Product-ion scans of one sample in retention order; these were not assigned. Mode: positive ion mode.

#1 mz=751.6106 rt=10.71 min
Peak m/z: 87.0407 101.0716 174.9870 277.8431 309.2797 360.1873 367.2097 389.2487 467.3021 496.3351 561.8674 686.8717 706.1406 706.4804 706.8206 707.1504 707.8438 725.1512 725.4915 725.8282 726.5152 747.4525 748.5051 748.5848 748.6418 748.8455 749.0021 749.3104 749.5081 749.5665 749.6050 749.8483 749.9961 751.6062
Int.: 1.4 1.8 1.2 1.3 3.2 1.3 1.2 2.7 1.3 1.4 1.4 1.4 3.2 2.8 4.8 2.8 1.4 4.1 2.7 2.8 3.1 1.6 2.8 4.2 1.8 3.1 3.1 1.6 7.0 4.5 5.3 8.3 1.4 100.0

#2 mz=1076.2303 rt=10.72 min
Peak m/z: 87.0432 117.0924 203.1252 229.1433 313.1913 340.2292 373.2458 474.2085 631.4070 632.4133 747.4821 763.7708 856.0903 872.8337 893.7845 967.7311 976.2866 1012.0872 1027.7109 1029.7246 1047.7329 1048.2269 1048.7386 1052.7410 1052.9664 1053.2177 1053.7010 1064.0579 1071.7810 1073.2509 1073.5922 1073.7617 1074.1638 1074.2341 1074.2860 1076.2288
Int.: 11.4 3.3 4.9 3.7 3.5 2.8 3.3 3.1 3.8 3.2 2.8 2.9 4.6 3.0 3.0 2.9 3.1 2.9 3.0 3.0 12.5 16.2 11.5 9.3 3.6 7.4 4.2 2.9 2.9 27.0 3.2 25.0 4.0 9.4 10.9 100.0

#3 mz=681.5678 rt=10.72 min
Peak m/z: 117.0955 337.0321 337.1053 338.1100 365.1353 366.1389 367.1446 396.9287 429.2919 554.3635 678.4232 679.4117 679.4733 679.5526 681.5622
Int.: 2.4 2.3 48.6 9.9 100.0 16.0 5.2 3.1 2.1 2.1 7.0 3.9 5.9 6.7 57.1

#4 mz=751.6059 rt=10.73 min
Peak m/z: 278.9401 309.2807 469.2397 471.3027 685.4302 706.1455 706.4705 706.8159 707.1506 725.1427 725.5039 725.8332 726.1723 733.4858 747.4896 747.5826 747.6303 748.4964 748.6075 748.6630 749.0217 749.4607 749.5055 749.5547 749.6972 749.8390 751.6063
Int.: 1.1 2.0 1.2 1.3 1.2 6.4 2.2 4.1 1.3 2.3 3.0 4.5 3.8 1.3 1.1 1.8 2.2 5.4 1.8 1.4 4.3 2.5 6.4 4.1 1.5 8.1 100.0

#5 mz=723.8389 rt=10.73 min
Peak m/z: 81.0306 87.0438 117.0906 215.1440 247.1555 283.2624 284.2689 337.1011 438.7835 447.2904 525.3448 685.4409 686.4449 706.1528 706.4784 706.8232 720.4588 720.6326 721.5015 721.5916 722.1482 723.8313
Int.: 35.9 57.5 31.6 26.6 32.5 100.0 23.1 34.7 22.8 24.1 26.6 94.0 44.4 45.3 41.3 41.9 27.8 34.4 63.1 37.2 22.2 74.1

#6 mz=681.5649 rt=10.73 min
Peak m/z: 149.1328 157.1061 336.7216 337.1044 338.1064 365.1358 366.1363 367.1414 383.7153 612.4122 678.3990 678.5391 679.3875 679.4633 679.5500 681.5652
Int.: 2.2 2.2 2.7 46.6 9.3 100.0 20.5 2.7 2.8 2.1 5.9 2.5 2.4 2.9 3.6 68.5

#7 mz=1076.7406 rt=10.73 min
Peak m/z: 87.0427 186.1261 197.1144 255.1526 313.2033 327.6951 333.7144 367.1396 621.4331 853.5836 967.6580 979.6754 983.8138 996.5631 1015.2184 1025.7260 1046.7146 1047.2635 1047.5713 1047.7322 1048.2233 1048.7070 1052.7202 1053.2223 1053.7410 1073.1506 1073.2566 1073.7433 1074.2521 1074.5511 1074.7473 1074.9426 1075.0118 1075.1478 1076.7375
Int.: 3.5 3.2 2.2 2.2 2.2 2.2 1.9 2.2 2.1 2.0 2.2 2.2 1.9 2.9 2.5 2.0 2.5 3.1 2.6 13.0 7.9 6.2 6.5 2.7 2.6 2.0 20.2 10.9 13.1 2.2 15.8 2.5 2.9 2.4 100.0

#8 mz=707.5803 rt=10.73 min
Peak m/z: 81.0314 117.0908 175.1310 247.8313 248.1645 267.1797 305.8721 325.2190 331.2116 365.1371 366.1436 389.2498 409.2673 438.2891 447.2922 467.3034 467.8082 487.3310 496.3311 505.3325 525.3505 563.3823 621.4164 679.4612 699.1569 704.5009 704.8311 705.1686 705.4725 705.8030 707.5808
Int.: 17.9 29.1 18.3 16.6 16.4 26.3 23.8 25.0 19.5 100.0 16.4 30.1 24.2 24.6 35.8 20.7 16.7 17.1 30.6 22.1 25.6 22.6 42.8 32.0 18.9 47.3 49.9 56.7 31.8 41.8 92.5

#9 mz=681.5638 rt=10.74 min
Peak m/z: 282.2778 284.2630 337.1021 338.1092 365.0634 365.1364 366.1382 367.1370 389.2529 439.2025 551.3304 607.3943 663.4565 666.6606 678.4124 679.4214 679.4663 679.5458 681.5645
Int.: 2.6 2.0 43.6 8.1 2.4 100.0 20.8 2.8 2.1 4.2 4.3 2.8 4.6 2.9 8.7 2.3 2.6 3.4 67.5

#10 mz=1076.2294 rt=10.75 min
Peak m/z: 87.0438 88.0461 117.0983 200.1232 226.1563 228.1299 258.1643 319.2134 429.2962 546.3735 563.7014 647.3749 654.4241 679.4586 680.4613 737.5002 763.4772 979.8486 1024.1870 1024.2844 1047.7380 1048.2122 1052.7126 1053.2081 1053.7273 1054.2120 1057.6891 1071.7690 1072.2734 1072.7729 1073.1189 1073.2488 1073.7461 1074.1466 1074.2673 1076.2294
Int.: 8.4 2.7 2.4 2.7 2.4 2.0 3.0 2.9 1.9 2.0 2.8 2.0 1.9 3.0 2.2 2.4 2.6 2.0 3.1 1.9 6.1 3.3 6.1 5.9 2.2 2.4 1.9 2.0 2.5 2.0 1.8 9.2 15.4 2.8 10.3 100.0

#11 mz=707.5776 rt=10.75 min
Peak m/z: 99.0807 175.1353 186.1229 273.1866 305.8709 306.2040 313.1993 325.2180 331.2105 365.1355 366.1392 371.2412 389.2481 409.2690 409.7715 438.2930 438.7866 447.2899 467.3111 496.3340 505.3275 563.3879 621.4174 679.4620 704.4943 704.8276 705.1659 705.4315 705.4661 705.8120 705.9927 707.5773
Int.: 16.9 13.0 11.9 11.1 15.2 15.9 12.3 19.2 18.2 100.0 20.8 11.9 18.5 24.9 9.9 19.5 13.0 26.3 16.8 10.8 12.3 10.5 16.2 14.0 30.0 24.1 21.1 10.5 13.6 23.3 10.4 64.8

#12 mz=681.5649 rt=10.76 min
Peak m/z: 258.1636 264.2692 282.2792 317.1984 322.2135 337.1051 338.1063 365.1361 366.1383 367.1414 439.2087 495.2696 551.3289 607.3979 632.4082 664.4478 666.6266 678.3568 678.4172 678.4727 679.4230 679.4715 681.5649
Int.: 2.8 2.6 4.8 2.3 3.0 45.4 13.3 100.0 22.5 7.2 3.2 4.9 2.8 2.1 2.1 3.2 4.7 2.2 8.2 2.6 5.8 6.1 96.4

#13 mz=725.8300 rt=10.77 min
Peak m/z: 81.0313 87.0437 99.0794 117.0900 229.1451 244.1672 267.1797 438.2869 447.2950 467.3144 505.3345 563.3702 621.4197 679.4523 685.4344 686.4354 706.1553 706.4910 706.8147 707.1569 722.5138 723.1674 723.5058 723.8391 724.1756 725.8314
Int.: 1.9 5.7 3.2 3.1 2.7 2.2 2.4 2.4 2.0 3.0 2.5 2.2 1.9 3.3 10.9 3.7 6.9 5.4 5.2 1.9 2.0 3.6 8.1 7.0 8.1 100.0

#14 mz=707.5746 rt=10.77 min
Peak m/z: 87.0424 99.0807 101.0942 175.1312 186.1231 247.8336 267.1762 286.8587 305.8729 313.1966 325.2194 331.2191 365.1361 366.1404 371.2420 389.2542 409.2703 409.7689 438.2849 447.2898 467.3073 505.3352 525.8524 563.3781 612.4125 621.4062 679.4582 680.4637 704.4988 704.8310 705.1648 705.4706 705.7982 706.0026 707.5781
Int.: 7.8 8.3 7.6 11.5 11.5 6.9 8.0 6.5 7.4 7.4 12.1 6.9 88.2 16.9 7.3 9.8 8.0 10.7 11.2 12.4 11.0 10.2 8.4 11.9 7.8 6.9 11.0 6.7 11.1 13.2 10.1 12.9 15.7 6.6 100.0

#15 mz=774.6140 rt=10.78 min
Peak m/z: 99.0817 101.0681 115.0743 342.9212 365.1353 475.2876 602.4147 607.3864 629.4756 706.5521 706.6318 707.4666 707.6381 708.6400 725.4840 725.8337 726.5297 728.6380 729.6042 737.4996 748.0169 770.5334 770.6193 770.9026 771.1928 771.5324 771.6183 771.9958 772.0278 772.5012 772.6285 772.8901 774.6219
Int.: 4.6 8.0 4.1 4.2 7.5 4.2 4.8 4.1 3.9 7.2 100.0 3.9 63.4 14.3 4.8 12.5 8.5 5.7 5.7 4.1 4.5 8.7 75.3 6.4 4.0 10.7 50.5 4.2 5.7 4.9 12.9 4.9 8.1

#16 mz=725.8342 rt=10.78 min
Peak m/z: 81.0305 87.0436 99.0785 117.0901 233.1743 244.1667 247.8286 305.8735 325.2210 363.9142 409.2669 447.2962 525.3495 563.3739 621.4152 679.4486 685.4354 686.4405 706.1552 706.4872 706.8257 723.1604 723.4950 723.8394 724.1776 725.8303
Int.: 2.6 4.3 2.0 3.9 2.4 2.0 2.0 2.4 2.9 2.5 3.2 2.8 2.5 2.8 3.7 2.2 10.0 5.7 2.0 3.3 2.1 3.7 7.0 12.4 9.7 100.0

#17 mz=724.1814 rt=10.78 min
Peak m/z: 81.0324 117.0897 175.1303 215.1461 283.2625 284.2651 389.2481 409.2654 447.2947 467.8062 496.3330 505.3310 563.3774 621.4241 679.4591 685.4348 686.4360 720.6349 721.5087 722.5180 724.1732
Int.: 30.8 34.1 28.4 26.1 78.2 32.5 23.5 51.2 27.7 26.8 38.4 29.9 41.2 39.8 37.9 100.0 39.3 26.3 29.9 40.0 63.0

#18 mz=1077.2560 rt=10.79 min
Peak m/z: 87.0415 99.0814 200.1198 261.1682 390.2790 679.4666 680.4719 737.4879 751.8110 765.5103 795.5511 853.5887 871.9677 890.4111 911.6313 912.6396 970.6625 978.0253 995.1738 1048.2161 1048.7460 1052.7166 1053.2229 1068.8707 1069.3857 1073.2449 1073.7469 1074.2506 1074.7764 1074.8794 1075.1906 1075.2794 1075.4492 1075.6135 1075.7273 1077.2483
Int.: 2.2 3.0 1.5 1.6 1.9 2.1 1.6 2.0 1.5 1.7 2.7 3.2 1.5 2.6 1.5 2.1 2.3 1.6 1.8 2.4 2.2 2.6 4.5 2.5 1.8 5.3 8.8 10.9 10.3 1.8 2.3 8.3 1.6 3.1 58.1 100.0

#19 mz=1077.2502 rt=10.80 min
Peak m/z: 87.0447 99.0833 117.0371 133.0825 200.1135 203.1343 261.1689 505.3338 533.3286 629.4352 649.4202 679.4669 680.4534 737.4658 738.4948 795.4824 795.5469 909.6208 911.6447 1047.7262 1052.7224 1052.7563 1053.1677 1053.2397 1053.7412 1054.2197 1073.2421 1073.7485 1073.9677 1074.2712 1074.7699 1075.0339 1075.2764 1075.4039 1075.7346 1077.2469
Int.: 3.1 4.7 1.8 2.5 1.4 1.9 2.5 1.5 1.8 1.7 1.4 2.0 2.4 1.5 1.6 1.5 3.8 2.3 1.5 2.5 1.6 2.1 2.0 3.4 2.7 2.6 7.2 4.4 2.3 12.1 11.3 1.4 6.4 1.9 39.9 100.0

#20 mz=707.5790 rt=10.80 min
Peak m/z: 81.0272 87.0442 99.0798 117.0891 157.1204 186.1277 215.1474 244.1702 267.1807 305.8746 306.2080 313.1942 325.2127 331.2122 344.9019 365.1350 366.1381 371.2336 467.3140 496.8335 505.3280 525.3483 554.8774 563.3764 621.4199 679.4555 704.4738 704.8388 705.1522 705.4560 705.8105 706.0040 707.5811
Int.: 4.3 4.1 6.7 4.6 5.0 3.9 5.3 6.0 5.3 5.0 4.2 6.8 5.7 4.7 6.4 69.5 18.9 4.2 4.7 4.0 4.5 3.9 4.5 6.5 6.9 9.0 8.8 6.4 4.2 9.8 16.4 4.2 100.0

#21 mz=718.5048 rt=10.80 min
Peak m/z: 81.0311 87.0448 99.0826 101.0957 117.0902 175.1334 186.1208 233.1814 235.1615 244.1649 267.1691 283.2616 286.8605 291.2137 305.8760 313.2045 331.2093 371.2347 386.2512 389.2532 408.2611 409.2652 437.2731 447.2874 495.3307 496.8316 505.3425 525.3589 554.3627 563.3806 621.3825 621.4266 679.4517 715.4842 715.8134 716.1439
Int.: 20.5 32.3 17.5 14.3 34.8 31.6 14.6 23.0 17.3 19.8 14.8 100.0 19.5 18.3 14.6 19.0 19.8 25.2 22.7 20.3 17.3 31.3 20.7 22.2 14.8 15.1 26.2 14.8 14.1 20.3 14.1 29.9 21.5 67.9 61.0 15.3

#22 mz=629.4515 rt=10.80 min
Peak m/z: 89.0644 115.0899 117.0964 135.1144 175.1496 189.1674 215.1490 215.1796 226.9024 228.0343 233.0761 234.0725 248.8048 257.2361 283.2591 311.1599 319.1808 355.2683 356.0550 357.3192 387.2540 458.3160 461.2223 515.8233 527.3502 560.5378 585.3973 599.7407 610.0300 621.9564 626.4050 626.4598 626.6526 627.5587 627.9077 629.4460
Int.: 5.6 8.1 6.0 11.4 8.3 7.1 6.0 5.6 5.4 5.2 88.4 10.2 5.6 6.0 10.6 5.2 6.0 4.2 5.0 9.4 4.6 5.0 4.2 4.6 7.3 5.0 5.2 4.8 4.4 4.4 14.8 5.0 5.8 6.9 4.8 100.0

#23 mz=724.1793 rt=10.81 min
Peak m/z: 87.0433 99.0794 117.0892 175.1316 233.1749 244.1679 283.2643 325.2191 344.9032 363.9110 380.2447 389.2558 409.2647 438.2848 447.2905 553.3626 554.3720 563.3776 621.4079 679.4608 685.4337 686.4485 721.5072 721.5553 724.1799
Int.: 27.6 35.6 37.8 21.1 21.5 25.5 50.1 31.1 24.5 19.5 21.4 29.6 25.9 25.6 33.1 18.6 24.0 21.9 19.1 27.2 76.3 23.2 21.4 19.1 100.0

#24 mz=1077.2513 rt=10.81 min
Peak m/z: 87.0443 99.0789 115.0758 117.0920 175.1268 186.1210 255.1598 389.2748 480.3035 563.3777 604.3873 679.4489 737.5042 795.4808 795.5215 796.5471 852.5982 853.5836 881.5875 911.6426 969.6707 1048.7314 1053.2211 1072.4431 1073.2592 1073.7592 1073.8323 1074.0135 1074.2593 1074.7703 1075.1952 1075.2673 1075.4280 1075.6349 1075.7252 1077.2500
Int.: 4.0 1.4 1.4 1.9 1.4 2.1 1.3 2.0 1.5 2.2 1.3 1.5 1.7 1.5 1.6 1.3 1.3 4.2 1.2 3.1 2.0 2.0 2.3 1.5 3.5 4.4 1.5 1.5 10.1 9.2 2.1 5.8 1.5 3.2 29.2 100.0

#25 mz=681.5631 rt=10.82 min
Peak m/z: 265.2483 282.2726 284.2614 337.1032 338.1092 339.1129 365.1347 365.2382 366.1403 367.1394 495.2679 648.6456 666.6397 667.6373 678.4178 678.5109 678.6063 679.4571 679.5233 681.5613
Int.: 2.4 3.5 2.6 43.4 8.0 2.4 100.0 2.1 20.0 4.4 2.2 2.4 3.0 2.5 6.0 2.2 2.4 8.7 2.9 93.4

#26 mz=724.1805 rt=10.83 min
Peak m/z: 81.0315 87.0428 99.0802 117.0896 175.1330 186.1227 233.1739 283.2607 286.8605 305.8675 325.2206 380.2443 389.2567 409.2654 438.2898 447.2930 467.8199 496.3316 496.8284 505.3330 525.3505 621.4204 679.4659 685.4387 720.6466 721.5038 724.1773
Int.: 22.3 29.0 24.5 23.3 22.3 19.4 24.7 41.1 18.9 18.6 22.4 18.6 19.4 24.7 32.5 28.7 19.7 28.5 18.2 26.0 23.4 21.7 22.7 41.8 19.3 20.0 100.0

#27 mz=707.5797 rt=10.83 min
Peak m/z: 99.0788 117.0906 267.1751 291.2272 306.2049 309.2851 311.2994 323.1653 365.1371 366.1328 389.2494 438.2882 467.3052 496.3328 554.3755 583.4065 621.4127 657.6814 687.1336 699.4799 699.8203 704.4922 704.6072 704.8290 704.9057 704.9683 705.4725 705.5373 705.6301 705.8143 707.5771
Int.: 2.2 6.9 4.2 3.1 3.3 3.1 2.3 2.2 49.6 6.8 2.4 4.2 2.6 2.3 2.4 2.8 2.8 2.5 3.0 3.1 3.2 11.0 2.4 4.2 2.6 8.1 17.4 6.3 3.9 8.6 100.0

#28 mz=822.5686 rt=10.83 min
Peak m/z: 87.0436 99.0813 139.0752 145.0851 297.2185 371.7329 483.3554 514.3486 641.4283 683.5028 724.8155 725.8407 764.0145 783.7205 791.2127 802.6780 803.5715 803.8978 806.5548 818.6249 819.2513 819.4756 819.6312 819.8967 820.2358 820.5636 820.5953 820.6712 820.9195 820.9741 821.0460 822.5709
Int.: 9.1 9.4 6.1 4.9 5.2 4.6 5.7 4.8 5.2 4.7 9.6 8.2 4.7 5.5 4.8 4.7 5.5 5.8 6.9 4.7 5.6 6.5 9.5 11.8 30.8 14.2 16.5 6.2 21.9 8.8 7.5 100.0

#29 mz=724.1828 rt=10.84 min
Peak m/z: 87.0448 99.0806 117.0898 157.1219 175.1321 186.1266 233.1713 267.1774 273.1831 305.8704 325.2178 363.9148 380.2497 383.2613 389.2482 438.2870 438.7949 447.2935 496.3314 505.3381 563.3775 621.4228 679.4630 685.4360 686.4440 718.5141 721.5746 724.1806
Int.: 17.5 38.8 43.2 18.6 26.9 18.9 21.2 29.1 18.6 22.8 33.3 19.5 19.0 22.6 28.2 18.6 21.2 39.3 21.2 25.9 20.5 17.2 37.6 54.8 18.9 19.2 23.4 100.0

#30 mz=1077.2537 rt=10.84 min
Peak m/z: 87.0447 99.0812 117.0882 156.0966 157.1230 186.1239 313.1967 389.2403 505.3373 580.3959 621.4130 679.4123 725.4864 726.0414 737.5121 738.4963 795.5454 795.5933 853.5892 894.6204 911.6320 969.6685 1027.7185 1049.2288 1053.2214 1053.7875 1073.2505 1073.7515 1074.1890 1074.2703 1074.7758 1075.1549 1075.2738 1075.6340 1075.7327 1077.2518
Int.: 4.8 1.3 1.2 1.3 1.6 1.2 1.1 2.0 1.6 1.1 2.0 1.2 1.0 1.5 1.2 1.0 4.2 1.4 3.0 1.4 2.5 1.5 1.4 1.1 2.1 1.4 1.4 2.6 1.6 7.3 7.7 1.3 5.2 1.9 23.0 100.0

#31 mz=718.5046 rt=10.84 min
Peak m/z: 87.0447 99.0798 117.0916 175.1327 233.1726 247.8288 267.1729 283.2628 284.2769 305.8724 313.1971 325.2211 380.2405 389.2518 400.9477 409.2639 437.2855 438.2891 438.7929 447.2939 467.3112 467.8073 496.3348 496.8294 505.3346 506.3372 525.3588 554.3699 554.8657 563.3723 612.4222 621.4128 679.4550 715.4930 715.8193 716.5506
Int.: 41.0 46.8 51.2 48.0 34.6 42.4 26.7 52.3 29.9 28.8 25.3 35.5 37.2 75.9 25.6 41.3 37.2 39.5 37.8 100.0 34.9 40.7 64.8 32.3 35.5 29.1 41.3 34.6 25.3 47.4 25.3 49.4 57.0 37.8 56.4 29.9

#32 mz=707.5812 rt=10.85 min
Peak m/z: 117.0902 186.1240 215.1461 309.2804 325.2205 365.0750 365.1370 366.1413 367.1372 371.2336 397.2693 398.2752 437.3049 438.2922 441.3112 447.2869 467.3212 506.3292 583.8975 621.4358 704.4901 704.6123 704.8295 704.9631 705.1582 705.4682 705.5928 705.8088 707.5792
Int.: 3.1 2.2 3.6 6.4 2.9 3.1 74.7 11.0 3.3 2.6 2.2 3.3 2.4 2.8 4.0 3.4 2.5 2.2 2.8 2.2 3.4 3.0 2.8 4.0 7.1 11.1 3.3 11.4 100.0

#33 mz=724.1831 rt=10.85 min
Peak m/z: 99.0811 101.0971 117.0913 157.1211 175.1328 186.1240 233.1727 244.1638 247.8301 267.1784 273.1860 305.8770 325.2208 344.9002 380.2465 389.2547 438.2922 438.7939 447.2925 467.3110 505.3362 525.3463 563.3801 621.4221 679.4586 685.4363 724.1807
Int.: 22.8 16.8 29.8 18.3 23.7 23.7 16.1 15.8 27.3 17.3 17.3 22.5 23.7 26.7 15.9 16.1 17.4 17.0 29.4 26.3 21.4 17.7 30.9 26.7 27.9 41.7 100.0

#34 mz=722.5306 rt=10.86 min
Peak m/z: 99.0806 117.0884 186.1253 247.8293 267.1793 273.1873 283.2669 305.8712 325.2222 380.7501 389.2520 409.2707 409.7662 438.2888 438.7910 447.2941 467.3128 496.3309 496.8326 505.3325 525.3506 563.3763 583.3931 583.8935 621.4155 679.4622 680.4590 685.4341 720.6330
Int.: 70.7 51.8 46.5 49.3 38.8 44.2 64.6 57.9 37.5 40.3 60.6 61.4 44.2 71.9 40.3 69.4 66.7 72.9 50.1 60.0 55.8 86.4 44.2 41.9 55.6 100.0 43.4 86.4 54.7

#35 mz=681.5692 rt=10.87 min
Peak m/z: 115.0765 215.1408 282.2819 337.1037 338.1122 339.1172 365.0584 365.1373 366.1427 367.1495 401.2652 663.4534 664.4606 678.4266 678.4698 678.9502 679.4027 679.4591 679.5579 681.5658
Int.: 1.8 1.8 2.1 30.9 6.8 1.5 2.1 76.1 23.6 2.7 3.4 2.9 2.2 4.4 2.1 2.1 2.2 3.6 2.9 100.0

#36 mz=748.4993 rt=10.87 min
Peak m/z: 309.2791 310.2828 337.1216 365.1338 433.3901 496.3321 615.5926 676.5834 677.6049 678.5946 678.6254 683.5029 716.5970 725.1478 725.5035 725.8374 726.1776 726.5054 726.8287 744.5007 744.8312 745.1246 745.1841 745.5035 745.5600 746.0605 746.1614 746.5632 746.6430 746.8953
Int.: 42.7 12.2 7.4 13.6 6.2 6.6 10.1 27.2 22.7 6.4 6.4 7.8 7.8 15.7 79.8 100.0 44.0 42.7 13.8 26.9 21.9 8.5 15.4 20.2 8.6 6.1 7.2 13.3 14.1 6.9

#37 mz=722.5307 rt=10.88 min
Peak m/z: 99.0803 117.0912 175.1332 186.1244 215.1447 267.1810 283.2663 306.2054 313.1978 325.2223 344.9032 389.2524 409.2692 438.2887 438.7917 447.2963 467.3114 467.8138 496.3296 496.8349 505.3394 525.3519 525.8528 554.3723 563.3776 621.4188 679.4662 685.4432 720.6407
Int.: 57.4 100.0 45.9 50.0 46.9 37.9 52.4 42.1 36.4 44.6 40.8 73.4 54.6 68.2 37.4 87.9 61.8 44.1 57.2 40.8 90.3 38.2 49.7 40.3 48.9 68.5 95.4 54.9 35.1

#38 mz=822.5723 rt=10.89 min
Peak m/z: 233.1762 293.2037 389.2314 409.2671 429.2905 441.9729 467.3072 554.8763 563.3882 583.4020 699.4962 725.5005 725.8415 726.1722 726.5013 786.5433 802.8323 802.8890 803.2269 803.8911 806.8636 818.2265 819.5640 819.6566 819.9111 820.1697 820.2308 820.5812 820.6658 820.9108 822.5729
Int.: 4.9 4.8 5.2 4.8 4.6 4.5 4.7 5.9 6.9 9.4 5.0 6.8 5.0 9.6 5.6 12.4 6.2 6.1 7.0 6.9 6.0 6.8 5.0 4.7 5.2 5.3 16.6 19.8 5.8 16.1 100.0

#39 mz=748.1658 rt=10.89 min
Peak m/z: 206.1429 291.2180 302.2108 309.2330 309.2799 310.2872 351.2185 402.9245 676.5900 677.5831 725.0644 725.1601 725.4965 725.5719 725.7770 725.8362 726.1003 726.1673 726.5040 726.8439 744.1743 744.5036 744.8467 745.1753 745.3060 745.5078 745.5829 745.6313 745.8478 746.5593 746.6495
Int.: 5.7 5.1 4.9 5.6 19.9 5.9 8.8 4.2 18.3 9.0 4.7 7.9 52.7 5.4 5.2 100.0 4.5 48.0 43.9 10.8 12.8 38.5 39.0 35.0 5.0 15.3 16.2 6.9 4.0 9.0 9.4

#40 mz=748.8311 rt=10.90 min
Peak m/z: 101.0724 267.8635 309.2417 309.2790 337.1039 438.3034 469.3484 641.4555 677.5955 685.8192 701.4899 716.4381 725.4250 725.5037 725.8354 726.0685 726.1721 726.3830 726.5096 727.1674 744.8514 745.1696 745.5077 745.5696 745.8423 746.1428 746.2715 746.5196 746.5862 746.6584 748.8380
Int.: 5.8 3.3 4.3 15.4 3.3 2.8 3.1 2.8 8.6 3.2 5.1 2.9 4.1 53.0 100.0 5.6 37.6 5.0 19.1 4.1 15.3 6.9 11.8 5.3 5.2 2.9 3.3 3.3 5.3 10.2 3.8

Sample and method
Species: Homo sapiens
Acquired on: maXis
Study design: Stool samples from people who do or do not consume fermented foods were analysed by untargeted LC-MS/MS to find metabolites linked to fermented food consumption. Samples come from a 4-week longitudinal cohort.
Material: feces
Study: Danone fermentation study
Tags: fecal, fermentation, fermented foods
Repository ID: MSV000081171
